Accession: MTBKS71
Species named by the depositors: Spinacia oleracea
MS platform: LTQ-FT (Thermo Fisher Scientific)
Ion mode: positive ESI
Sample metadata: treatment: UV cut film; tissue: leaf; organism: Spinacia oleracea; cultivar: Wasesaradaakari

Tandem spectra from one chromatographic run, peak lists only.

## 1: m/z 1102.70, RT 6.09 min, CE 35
339.24 155
485.18 163
486.22 161
487.13 62
535.93 49
607.15 69
608.32 130
647.29 120
648.16 226
665.18 594
666.25 999
893.39 83
1044.39 264
1084.58 299

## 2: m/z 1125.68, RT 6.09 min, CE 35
864.38 34
865.54 60
950.67 27
995.63 31
996.56 103
1038.65 21
1039.62 86
1065.65 33
1067.00 516
1067.62 999
1068.61 79
1097.55 56
1107.53 442
1108.72 29

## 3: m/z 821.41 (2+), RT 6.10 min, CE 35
648.11 631
669.00 801
676.83 544
682.37 931
690.92 502
733.65 581
738.76 541
804.08 999
1070.45 422
1133.42 439
1169.56 693
1170.59 451
1226.43 848
1246.52 467

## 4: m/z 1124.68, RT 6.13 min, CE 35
864.47 40
994.73 37
995.54 65
1038.58 57
1062.72 22
1065.52 248
1066.52 999
1067.62 92
1096.49 40
1105.59 55
1106.52 274
1107.52 30

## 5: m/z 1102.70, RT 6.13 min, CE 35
485.31 113
486.24 185
487.00 57
607.35 71
608.12 74
647.35 162
648.22 191
665.30 719
666.31 999
835.11 52
892.30 87
893.41 84
1044.31 534
1084.44 370

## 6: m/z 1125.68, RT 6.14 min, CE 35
864.28 24
865.40 31
950.52 30
995.46 28
996.45 104
1039.55 64
1066.77 226
1067.56 999
1068.66 80
1097.75 29
1106.85 31
1107.57 256
1108.68 22

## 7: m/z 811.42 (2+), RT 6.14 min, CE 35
666.19 225
680.03 594
680.95 129
722.25 66
723.09 149
736.61 999
737.48 176
788.44 111
793.61 98
1065.36 81
1164.46 139
1165.49 161
1221.43 67
1222.45 117

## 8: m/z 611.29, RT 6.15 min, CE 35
195.14 157
365.24 57
366.22 143
369.26 83
397.28 349
398.24 740
399.29 134
436.18 62
437.12 111
448.22 423
449.24 999
450.17 189
578.20 227
579.24 70

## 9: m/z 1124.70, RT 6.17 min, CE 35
513.97 67
912.31 69
948.74 70
952.55 62
995.61 111
1007.62 64
1048.47 124
1062.48 64
1066.54 999
1067.28 155
1067.91 54
1106.18 92
1106.82 337
1107.74 76

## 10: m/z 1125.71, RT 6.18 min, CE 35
488.38 290
997.64 357
1038.39 757
1039.72 487
1067.54 941
1068.58 158
1097.92 276
1107.59 999

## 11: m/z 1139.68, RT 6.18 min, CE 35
1010.47 75
1053.54 62
1081.48 999
1082.57 230
1121.53 441
1122.58 97

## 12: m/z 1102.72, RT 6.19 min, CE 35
340.25 130
391.31 137
486.24 245
487.30 193
504.22 143
608.32 207
647.43 129
648.14 313
665.25 939
666.25 999
893.32 217
941.35 124
1044.31 592
1084.65 587

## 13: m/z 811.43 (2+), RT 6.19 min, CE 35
666.17 265
680.10 743
680.91 219
722.64 140
723.40 76
736.27 283
736.97 999
788.17 166
1065.40 76
1066.39 100
1164.42 153
1165.47 173
1221.46 72
1222.43 109

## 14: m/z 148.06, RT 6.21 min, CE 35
102.17 206
130.08 999

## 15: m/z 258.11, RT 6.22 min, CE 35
104.13 999

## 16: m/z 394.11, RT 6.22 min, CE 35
130.18 31
148.18 312
173.06 64
247.04 999

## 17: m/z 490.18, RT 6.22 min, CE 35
148.19 999
305.98 35
344.10 27

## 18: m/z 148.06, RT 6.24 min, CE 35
102.07 210
130.10 999

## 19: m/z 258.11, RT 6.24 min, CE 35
104.17 999

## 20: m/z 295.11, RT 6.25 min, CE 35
115.16 31
121.27 42
148.10 999
165.26 41
169.07 32
193.22 31
194.86 39
230.75 154
249.30 29
251.10 94
258.90 102
262.79 82
267.26 109
277.10 201

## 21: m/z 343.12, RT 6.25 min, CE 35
109.23 30
180.63 92
231.36 22
245.24 32
249.73 29
274.62 23
284.37 39
298.49 37
306.89 73
315.22 37
316.04 30
324.87 999
325.52 26
328.93 34

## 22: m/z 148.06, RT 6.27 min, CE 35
102.09 204
130.06 999

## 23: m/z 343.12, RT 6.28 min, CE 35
123.21 33
181.03 90
231.17 24
273.29 45
288.71 23
292.98 39
306.97 59
315.21 55
316.19 32
324.92 999
325.99 52
327.22 23
328.09 22

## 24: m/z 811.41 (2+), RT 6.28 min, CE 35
665.76 118
666.47 125
679.77 368
680.57 491
722.60 161
736.49 999
737.38 193
787.79 115
788.50 126
1065.34 118
1164.39 178
1165.43 155
1221.48 97
1222.51 102

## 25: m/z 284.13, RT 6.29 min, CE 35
86.28 667
95.08 203
122.22 859
177.22 250
186.12 262
239.94 351
241.52 331
246.28 187
247.10 519
248.10 999
265.29 339
266.17 628
267.29 186
269.97 225

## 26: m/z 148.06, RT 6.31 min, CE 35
102.12 199
130.08 999

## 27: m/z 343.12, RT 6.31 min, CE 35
145.16 104
163.17 48
181.02 141
213.08 75
242.30 47
275.13 59
288.98 139
289.99 127
306.91 105
310.91 98
315.16 207
324.20 223
325.04 999
325.95 316

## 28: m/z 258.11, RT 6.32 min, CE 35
104.23 999

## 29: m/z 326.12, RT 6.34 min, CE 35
163.03 67
164.04 59
224.08 55
253.96 92
258.88 42
259.81 82
268.18 256
269.19 999
270.26 123
271.95 270
282.06 377
289.13 201
289.89 843
307.97 109

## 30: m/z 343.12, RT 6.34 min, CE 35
127.10 38
162.93 48
181.14 124
235.95 38
240.93 40
248.14 65
254.23 63
288.77 232
290.05 180
315.20 193
316.29 58
324.14 106
324.99 999
325.95 852

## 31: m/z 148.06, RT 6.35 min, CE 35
102.11 198
130.10 999

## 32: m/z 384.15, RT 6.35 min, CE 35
204.01 21
270.96 42
288.75 71
324.87 999

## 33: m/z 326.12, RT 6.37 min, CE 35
164.06 27
213.07 36
253.24 31
254.11 43
258.96 30
260.00 25
268.15 202
269.14 999
270.25 91
271.41 37
272.03 92
282.10 186
288.94 59
290.04 275

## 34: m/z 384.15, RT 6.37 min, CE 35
127.22 25
258.80 42
270.89 34
288.42 57
289.08 99
324.34 68
324.96 999

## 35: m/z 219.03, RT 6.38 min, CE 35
129.25 75
130.30 100
132.18 718
145.57 46
147.15 258
173.19 70
182.99 131
184.14 170
189.13 87
191.24 261
200.31 154
201.17 999
202.12 194
203.19 449

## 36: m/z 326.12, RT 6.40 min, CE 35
128.11 39
144.99 55
162.94 69
163.99 39
253.97 109
260.08 82
268.14 198
269.19 999
270.20 96
272.07 332
282.15 145
289.27 275
290.07 536
307.91 52

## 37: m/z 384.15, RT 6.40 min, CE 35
288.52 98
289.13 42
324.97 999
370.28 27

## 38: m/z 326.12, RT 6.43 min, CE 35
128.22 24
212.08 29
213.14 27
235.90 22
254.14 20
268.30 323
269.30 999
270.15 112
271.95 67
282.00 101
288.71 84
289.94 140

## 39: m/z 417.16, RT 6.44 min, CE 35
145.10 39
163.00 150
215.31 42
254.91 999
324.78 135
387.09 23
399.25 31

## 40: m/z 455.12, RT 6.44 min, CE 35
213.10 287
293.04 220
326.33 127
343.24 127
354.14 285
359.37 252
387.32 333
411.32 999
436.99 401

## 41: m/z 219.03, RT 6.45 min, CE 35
102.26 408
107.13 118
132.24 562
133.34 159
140.92 174
147.21 134
163.03 314
171.33 206
177.07 289
188.99 146
190.07 210
201.18 864
202.59 267
203.23 999

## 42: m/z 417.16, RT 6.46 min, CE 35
127.28 26
145.14 28
163.00 189
255.01 999
324.54 114
325.27 33

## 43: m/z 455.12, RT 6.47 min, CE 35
253.05 181
275.10 241
292.98 999

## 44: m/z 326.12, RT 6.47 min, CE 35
145.06 21
212.27 20
213.22 23
236.23 48
253.89 23
259.97 20
268.23 275
269.13 999
270.17 117
272.20 54
282.04 117
289.40 51
290.01 181

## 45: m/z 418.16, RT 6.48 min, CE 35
163.03 524
175.22 152
187.44 332
195.28 130
253.09 131
255.17 999
256.06 679
258.40 249
317.02 221
325.18 311
343.26 118
377.00 185
400.18 930
408.68 208

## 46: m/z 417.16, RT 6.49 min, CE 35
145.01 46
162.99 203
237.26 24
254.96 999
324.77 163

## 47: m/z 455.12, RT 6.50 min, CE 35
221.15 115
293.04 999
321.22 82
325.11 79
410.28 89

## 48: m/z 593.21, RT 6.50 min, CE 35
177.05 999
254.41 81
255.08 519
395.06 29
416.71 451
476.75 59

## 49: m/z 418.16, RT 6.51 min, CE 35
163.18 465
215.21 130
255.07 779
255.96 999
286.35 102
303.14 682
325.17 371
331.26 122
344.28 136
346.15 165
347.10 112
384.43 218
399.65 111
401.40 312

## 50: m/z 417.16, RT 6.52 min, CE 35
127.34 69
144.64 92
162.80 44
171.21 23
237.27 31
254.43 250
255.04 999
300.01 189
322.77 50
324.80 125
359.12 81

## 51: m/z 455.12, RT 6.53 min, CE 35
245.11 128
292.97 999
337.24 190
338.01 103

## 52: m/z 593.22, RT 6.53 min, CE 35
177.11 999
254.96 932
325.14 135
381.30 63
416.80 316
455.22 57
457.19 258
574.39 93

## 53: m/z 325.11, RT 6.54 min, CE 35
162.90 24
212.21 29
268.17 999
269.28 270

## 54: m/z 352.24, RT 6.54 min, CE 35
118.16 68
235.12 999

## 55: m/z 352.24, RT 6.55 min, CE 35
118.23 65
235.14 999

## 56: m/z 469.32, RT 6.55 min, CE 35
235.07 563
351.85 999

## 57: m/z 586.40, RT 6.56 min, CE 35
351.99 999
468.46 288

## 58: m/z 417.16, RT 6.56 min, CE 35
163.04 999

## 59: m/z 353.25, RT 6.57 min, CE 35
118.24 24
235.13 999

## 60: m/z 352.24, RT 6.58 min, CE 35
118.11 63
235.11 999

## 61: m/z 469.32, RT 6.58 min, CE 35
235.13 632
351.30 125
352.03 999

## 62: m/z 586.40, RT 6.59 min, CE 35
235.14 94
351.90 999
469.05 992

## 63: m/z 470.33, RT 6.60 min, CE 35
235.22 343
236.21 22
351.80 999
352.80 48

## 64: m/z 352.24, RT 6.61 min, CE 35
118.17 70
235.18 999

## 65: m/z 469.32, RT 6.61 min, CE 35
235.09 563
351.87 999

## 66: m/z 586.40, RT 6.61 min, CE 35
235.25 103
352.02 999
468.68 358
469.28 52

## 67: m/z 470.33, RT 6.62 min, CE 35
187.46 31
235.14 364
236.25 260
307.88 57
349.89 32
351.88 731
352.93 999

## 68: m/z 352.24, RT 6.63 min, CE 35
118.13 69
235.11 999

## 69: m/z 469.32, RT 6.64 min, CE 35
235.06 699
351.38 234
352.06 999

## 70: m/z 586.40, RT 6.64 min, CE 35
351.90 999
454.31 599
469.06 264

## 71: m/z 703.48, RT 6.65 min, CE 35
263.21 562
584.97 999

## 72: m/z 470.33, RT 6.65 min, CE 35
206.00 38
235.01 407
236.16 460
307.72 43
308.32 46
351.83 382
352.95 999
440.09 31

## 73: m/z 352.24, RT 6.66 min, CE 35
118.16 65
235.11 999

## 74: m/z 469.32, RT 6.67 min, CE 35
235.05 707
351.43 307
352.08 999

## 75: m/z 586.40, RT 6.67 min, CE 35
241.31 132
244.10 197
352.29 153
383.39 229
440.18 143
458.14 142
466.29 204
468.77 999
567.90 463

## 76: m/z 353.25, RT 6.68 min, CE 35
119.09 55
174.54 54
176.13 58
235.13 999
236.18 852
261.45 79
280.97 47
305.94 56
307.16 132
308.06 102
311.23 93
328.86 42
334.96 104
335.78 75

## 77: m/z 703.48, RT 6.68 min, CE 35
279.27 647
318.95 828
360.86 576
367.95 423
454.65 588
455.41 489
457.16 392
500.46 670
539.20 487
566.90 999
583.25 576
686.44 679

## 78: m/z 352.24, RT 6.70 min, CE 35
118.12 76
162.13 28
235.05 999
306.10 24

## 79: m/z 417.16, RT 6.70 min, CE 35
163.13 369
254.85 999
287.16 81
297.37 79
299.92 160
324.78 146
347.88 56
368.00 191
371.26 66
375.01 80
381.46 148
398.20 62
399.13 189
401.14 70

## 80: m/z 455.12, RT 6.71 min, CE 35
140.04 416
245.21 113
281.28 214
291.97 105
293.11 999
304.92 283
336.49 404
337.17 567
353.16 105
353.98 999
364.99 314
383.06 190
395.39 240
409.43 122

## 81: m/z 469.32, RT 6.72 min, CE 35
234.26 23
235.17 359
266.88 80
302.93 21
351.95 999
367.84 94
370.86 80
379.19 25
409.58 30

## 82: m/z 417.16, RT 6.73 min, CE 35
145.25 35
162.88 40
164.11 34
214.00 36
254.89 999
272.32 62
288.36 55
290.05 32
316.04 67
324.81 122
354.12 90
398.11 83
399.08 212
400.14 122

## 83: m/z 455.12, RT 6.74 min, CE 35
139.96 153
220.05 126
253.06 59
275.03 58
292.11 69
293.16 333
325.34 87
333.10 122
338.87 80
353.19 999
354.28 309
381.10 156
436.08 235
436.85 156

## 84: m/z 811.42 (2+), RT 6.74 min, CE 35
665.77 103
666.45 182
680.07 725
680.98 105
722.32 70
723.04 151
736.57 999
737.36 199
788.57 120
1065.37 78
1164.43 177
1165.42 153
1221.49 108
1222.47 73

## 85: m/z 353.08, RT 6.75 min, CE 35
115.20 292
118.22 320
160.13 625
162.04 650
191.10 361
235.23 417
248.95 456
255.17 773
279.09 644
306.14 440
306.92 280
307.97 999
334.10 341
335.88 395

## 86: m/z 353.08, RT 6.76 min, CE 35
162.09 590
163.09 500
174.18 239
175.19 193
191.15 559
235.13 999
254.82 682
261.11 373
272.07 243
307.12 459
307.93 438
317.11 266
323.00 224
334.84 886

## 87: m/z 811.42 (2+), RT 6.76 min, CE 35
666.07 257
680.02 664
680.95 141
722.57 171
736.50 999
737.41 197
788.14 210
793.08 78
1065.36 93
1066.41 69
1164.47 197
1165.46 195
1221.46 100
1222.50 86

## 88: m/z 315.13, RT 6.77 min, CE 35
99.15 49
117.00 82
135.03 106
152.96 999
180.28 41
198.16 47
211.24 106
227.92 54
249.22 96
273.59 77
287.20 108
296.40 65
297.31 157
306.09 142

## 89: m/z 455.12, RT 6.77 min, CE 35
140.00 460
293.00 853
305.19 137
308.00 160
338.99 215
353.09 527
354.21 999
365.32 168
373.59 197
382.06 148
383.20 178
408.78 178
411.11 272
436.01 472

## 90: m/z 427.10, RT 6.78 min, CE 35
235.07 20
298.03 999
352.07 23
409.18 22

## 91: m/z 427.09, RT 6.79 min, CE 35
298.02 999
409.05 24
